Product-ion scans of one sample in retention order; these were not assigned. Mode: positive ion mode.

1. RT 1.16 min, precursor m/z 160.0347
{63.9987, 0.039}
{72.0817, 0.063}
{76.9991, 0.053}
{79.0221, 0.847}
{80.0213, 0.247}
{80.0254, 0.736}
{81.0178, 1.000}
{82.0212, 0.713}
{86.0043, 0.035}
{97.9955, 0.151}
{107.0006, 0.702}
{107.9984, 0.120}
{113.9643, 0.179}
{114.0916, 0.041}
{116.0058, 0.819}
{117.0036, 0.104}
{118.0021, 0.051}
{125.0112, 0.040}

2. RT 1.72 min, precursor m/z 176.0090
{56.9657, 0.031}
{76.9992, 0.041}
{86.0044, 0.033}
{97.9955, 0.124}
{107.0006, 0.865}
{116.0059, 1.000}
{125.0111, 0.045}
{134.9791, 0.036}
{137.0021, 0.097}
{146.0075, 0.100}

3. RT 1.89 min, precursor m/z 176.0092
{56.9657, 0.033}
{76.9991, 0.044}
{86.0044, 0.040}
{97.9954, 0.159}
{107.0006, 0.906}
{116.0058, 1.000}
{125.0111, 0.051}
{134.9793, 0.030}
{137.0021, 0.093}
{146.0075, 0.089}

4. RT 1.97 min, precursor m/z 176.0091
{56.9658, 0.031}
{76.9993, 0.042}
{86.0043, 0.031}
{97.9953, 0.163}
{107.0006, 0.963}
{116.0059, 1.000}
{125.0111, 0.051}
{134.9793, 0.037}
{137.0023, 0.106}
{146.0073, 0.096}

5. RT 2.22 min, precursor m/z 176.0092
{86.0042, 0.039}
{97.9953, 0.142}
{107.0006, 0.820}
{116.0058, 1.000}
{125.0112, 0.048}
{134.9791, 0.031}
{137.0021, 0.084}
{146.0074, 0.084}

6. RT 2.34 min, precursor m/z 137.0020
{56.9658, 0.036}
{67.9937, 0.041}
{76.9991, 0.234}
{79.0221, 0.032}
{81.0706, 0.113}
{86.0044, 0.299}
{95.0097, 0.054}
{95.0865, 0.047}
{97.9953, 0.175}
{107.0006, 0.858}
{116.0058, 1.000}
{125.0112, 0.054}

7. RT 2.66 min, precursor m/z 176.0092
{56.9657, 0.036}
{86.0045, 0.045}
{97.9953, 0.165}
{107.0006, 0.939}
{116.0058, 1.000}
{125.0108, 0.055}
{134.9789, 0.040}
{137.0019, 0.091}
{146.0073, 0.085}

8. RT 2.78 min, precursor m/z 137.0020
{56.9657, 0.050}
{67.9938, 0.059}
{76.9991, 0.257}
{79.0222, 0.030}
{81.0707, 0.080}
{86.0044, 0.352}
{95.0096, 0.064}
{95.0862, 0.043}
{97.9953, 0.158}
{107.0006, 0.976}
{116.0058, 1.000}
{125.0110, 0.081}

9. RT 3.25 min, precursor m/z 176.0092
{56.9658, 0.035}
{76.9992, 0.043}
{97.9953, 0.187}
{107.0006, 0.898}
{116.0059, 1.000}
{125.0112, 0.064}
{134.9791, 0.054}
{137.0020, 0.135}
{146.0076, 0.077}

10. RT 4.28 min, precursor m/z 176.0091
{56.9658, 0.036}
{76.9991, 0.042}
{97.9952, 0.119}
{107.0006, 0.886}
{116.0059, 1.000}
{134.9790, 0.050}
{137.0020, 0.106}
{146.0072, 0.084}
{152.9900, 0.030}

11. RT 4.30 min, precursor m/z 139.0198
{56.9658, 0.494}
{67.9938, 0.036}
{76.9991, 0.226}
{79.0221, 0.262}
{86.0044, 0.240}
{95.0097, 0.033}
{97.9959, 0.160}
{107.0006, 0.997}
{116.0059, 1.000}
{120.0021, 0.032}
{125.0109, 0.050}

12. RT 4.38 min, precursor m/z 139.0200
{56.9658, 0.492}
{67.9938, 0.047}
{76.9991, 0.218}
{79.0221, 0.260}
{86.0044, 0.245}
{95.0097, 0.046}
{97.9959, 0.143}
{107.0007, 0.949}
{116.0059, 1.000}
{125.0110, 0.053}

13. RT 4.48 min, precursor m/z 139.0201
{56.9657, 0.511}
{67.9937, 0.038}
{76.9991, 0.203}
{79.0220, 0.267}
{86.0044, 0.233}
{95.0096, 0.050}
{97.9958, 0.174}
{107.0006, 0.991}
{116.0058, 1.000}
{120.0021, 0.038}
{125.0110, 0.035}

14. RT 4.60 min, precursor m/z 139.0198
{56.9657, 0.438}
{67.9938, 0.033}
{76.9991, 0.194}
{79.0220, 0.240}
{86.0044, 0.229}
{95.0095, 0.042}
{97.9958, 0.173}
{107.0006, 0.926}
{116.0058, 1.000}
{120.0020, 0.036}
{125.0110, 0.035}

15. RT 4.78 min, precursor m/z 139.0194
{56.9658, 0.558}
{67.9938, 0.041}
{76.9991, 0.195}
{79.0221, 0.239}
{86.0044, 0.244}
{97.9959, 0.171}
{107.0006, 1.000}
{110.9969, 0.035}
{116.0059, 0.948}
{125.0111, 0.048}

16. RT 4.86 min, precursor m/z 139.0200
{56.9657, 0.562}
{67.9939, 0.036}
{76.9991, 0.199}
{79.0220, 0.227}
{86.0044, 0.232}
{95.0097, 0.041}
{97.9958, 0.154}
{107.0006, 1.000}
{116.0058, 0.942}
{120.0022, 0.032}
{125.0111, 0.039}

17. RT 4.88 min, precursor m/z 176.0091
{56.9658, 0.047}
{76.9992, 0.051}
{86.0043, 0.051}
{97.9952, 0.172}
{107.0005, 0.859}
{116.0058, 1.000}
{125.0110, 0.064}
{134.9793, 0.055}
{137.0019, 0.104}
{146.0071, 0.078}

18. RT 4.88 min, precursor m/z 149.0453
{61.0115, 0.103}
{62.0194, 0.254}
{78.0142, 0.097}
{79.0221, 0.231}
{99.0119, 0.258}
{103.0554, 0.097}
{105.0341, 0.196}
{108.0171, 1.000}
{113.9640, 0.124}
{116.9860, 0.089}
{117.0063, 0.065}
{125.9609, 0.069}
{125.9899, 0.083}
{129.0134, 0.081}
{130.9669, 0.238}
{131.9748, 0.100}
{138.0187, 0.164}
{149.0473, 0.291}

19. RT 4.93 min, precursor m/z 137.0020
{67.0551, 0.047}
{67.9940, 0.031}
{76.9990, 0.276}
{79.0221, 0.053}
{81.0708, 0.365}
{86.0044, 0.362}
{92.0588, 0.030}
{95.0098, 0.053}
{95.0862, 0.274}
{97.1003, 0.030}
{97.9954, 0.147}
{98.9849, 0.038}
{107.0006, 0.985}
{110.9967, 0.049}
{116.0058, 1.000}
{120.0021, 0.098}
{125.0112, 0.054}

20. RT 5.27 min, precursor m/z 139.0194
{56.9658, 0.571}
{67.9938, 0.041}
{76.9991, 0.200}
{79.0221, 0.219}
{86.0044, 0.236}
{95.0096, 0.032}
{97.9958, 0.184}
{107.0006, 0.985}
{116.0058, 1.000}
{120.0022, 0.051}
{125.0109, 0.046}

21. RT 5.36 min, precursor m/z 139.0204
{56.9658, 0.623}
{67.9938, 0.044}
{76.9991, 0.202}
{79.0221, 0.183}
{86.0044, 0.244}
{95.0096, 0.032}
{97.9960, 0.158}
{107.0006, 0.989}
{116.0058, 1.000}
{120.0021, 0.053}
{125.0110, 0.048}

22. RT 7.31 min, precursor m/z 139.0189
{56.9658, 0.680}
{67.9938, 0.040}
{76.9991, 0.186}
{79.0221, 0.177}
{86.0043, 0.215}
{95.0095, 0.030}
{97.9960, 0.158}
{107.0006, 0.985}
{110.9968, 0.041}
{116.0059, 1.000}
{120.0022, 0.053}
{125.0112, 0.043}

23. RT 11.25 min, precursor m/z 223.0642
{207.0312, 0.262}
{209.0123, 0.540}
{209.2606, 0.243}
{223.0640, 1.000}

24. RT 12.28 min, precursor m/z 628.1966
{73.0478, 0.553}
{91.0581, 0.491}
{149.0450, 0.085}
{167.0553, 0.129}
{223.0649, 0.522}
{225.0433, 0.313}
{268.9796, 0.091}
{281.0514, 0.129}
{285.0110, 0.572}
{297.0815, 0.085}
{299.0627, 0.246}
{339.8759, 0.082}
{355.0715, 1.000}
{359.0287, 0.147}
{371.1040, 0.253}
{382.3165, 0.068}
{429.0894, 0.070}
{482.3254, 0.064}

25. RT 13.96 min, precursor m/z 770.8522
{90.9774, 0.651}
{158.9645, 0.641}
{200.2527, 0.030}
{226.9522, 1.000}
{362.9277, 0.159}
{571.4146, 0.033}

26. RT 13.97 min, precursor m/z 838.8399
{90.9775, 0.397}
{158.9644, 0.545}
{162.8230, 0.039}
{226.9520, 1.000}
{294.9402, 0.040}
{325.6834, 0.036}
{362.9279, 0.106}
{368.1033, 0.038}
{413.0435, 0.038}
{430.9162, 0.040}
{469.3599, 0.037}
{622.1225, 0.040}
{730.2167, 0.036}
{738.6580, 0.041}

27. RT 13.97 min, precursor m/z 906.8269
{55.9482, 0.034}
{70.8836, 0.033}
{90.9774, 0.410}
{109.9334, 0.039}
{146.9225, 0.042}
{158.9646, 0.440}
{226.9521, 1.000}
{362.9252, 0.129}
{437.4975, 0.039}
{561.4747, 0.048}
{687.2454, 0.050}
{691.0569, 0.048}

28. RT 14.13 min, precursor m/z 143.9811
{56.9657, 0.159}
{61.0082, 0.117}
{70.0135, 0.769}
{71.0114, 0.057}
{79.0187, 1.000}
{80.0167, 0.074}
{82.0233, 0.064}
{88.0239, 0.175}
{91.0286, 0.132}
{98.0608, 0.030}
{120.9653, 0.036}

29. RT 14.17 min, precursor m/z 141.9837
{56.9657, 0.211}
{59.9312, 0.148}
{67.9938, 0.161}
{68.9918, 0.123}
{76.9991, 0.810}
{77.9970, 0.508}
{79.0220, 0.160}
{86.0044, 1.000}
{87.0022, 0.636}
{89.0090, 0.493}
{95.0095, 0.152}
{98.0140, 0.760}
{100.0149, 0.096}
{100.9575, 0.300}
{101.0039, 0.189}
{109.0203, 0.154}
{110.0179, 0.146}
{118.9679, 0.971}

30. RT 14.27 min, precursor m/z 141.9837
{56.9658, 0.171}
{59.9311, 0.098}
{67.9940, 0.113}
{76.9992, 0.770}
{77.9971, 0.460}
{79.0221, 0.156}
{80.0038, 0.076}
{86.0044, 1.000}
{87.0023, 0.603}
{89.0090, 0.419}
{95.0097, 0.156}
{96.0074, 0.102}
{98.0140, 0.629}
{100.9576, 0.140}
{101.0039, 0.225}
{109.0202, 0.089}
{110.0180, 0.103}
{118.9679, 0.500}

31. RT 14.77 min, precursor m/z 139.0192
{56.9658, 0.944}
{67.9938, 0.046}
{76.9991, 0.171}
{79.0221, 0.199}
{86.0044, 0.196}
{95.0097, 0.042}
{97.9953, 0.132}
{107.0006, 0.992}
{116.0059, 1.000}
{120.0020, 0.044}
{125.0110, 0.048}

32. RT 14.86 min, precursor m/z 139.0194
{56.9658, 0.900}
{67.9939, 0.044}
{76.9991, 0.187}
{79.0220, 0.196}
{86.0044, 0.218}
{95.0096, 0.035}
{97.9953, 0.144}
{107.0006, 0.970}
{116.0059, 1.000}
{120.0021, 0.043}
{125.0109, 0.042}

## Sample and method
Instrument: Q Exactive
Sample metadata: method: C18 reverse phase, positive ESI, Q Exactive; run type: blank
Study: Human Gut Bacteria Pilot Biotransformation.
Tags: biotransformation, hamburger
